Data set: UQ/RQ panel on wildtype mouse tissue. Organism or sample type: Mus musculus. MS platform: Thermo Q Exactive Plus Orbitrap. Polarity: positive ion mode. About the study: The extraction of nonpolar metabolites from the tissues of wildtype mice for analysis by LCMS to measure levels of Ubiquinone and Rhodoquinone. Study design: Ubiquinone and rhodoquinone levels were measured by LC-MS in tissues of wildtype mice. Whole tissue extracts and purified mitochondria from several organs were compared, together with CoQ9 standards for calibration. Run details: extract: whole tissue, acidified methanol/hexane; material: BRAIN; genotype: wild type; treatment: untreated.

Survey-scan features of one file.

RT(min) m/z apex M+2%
9.63 747.581 2.5e4 -
9.65 809.462 3.1e4 -
9.69 610.632 4.9e4 -
9.69 809.486 4.7e4 -
9.69 696.653 3.3e4 -
9.70 608.387 3.2e4 -
9.70 828.561 8.6e4 -
9.71 985.633 9.8e4 -
9.71 817.027 7.1e4 -
9.71 981.695 4.1e4 -
9.71 960.345 3.9e4 -
9.71 900.491 6.8e4 -
9.71 824.599 5.6e4 -
9.71 698.433 5.2e4 -
9.71 743.575 3.3e4 -
9.71 870.471 9.3e4 -
9.71 699.533 8.1e4 -
9.71 933.459 7.0e4 -
9.71 931.972 5.0e4 -
9.71 626.511 3.9e4 -
9.71 617.586 2.6e4 -
9.71 838.950 9.0e4 -
9.71 738.502 8.8e4 -
9.71 851.976 7.9e4 -
9.71 798.020 5.8e4 -
9.71 611.240 4.2e4 -
9.71 761.360 4.1e4 -
9.71 928.465 5.6e4 -
9.71 922.381 5.4e4 -
9.71 757.470 4.1e4 -
9.72 827.471 8.9e4 -
9.72 846.998 7.7e4 -
9.72 915.464 6.3e4 -
9.72 954.425 5.5e4 -
9.72 810.020 9.1e4 -
9.72 916.943 9.0e4 -
9.72 788.035 7.1e4 -
9.72 761.301 6.2e4 -
9.72 893.975 6.1e4 -
9.72 862.987 6.1e4 -
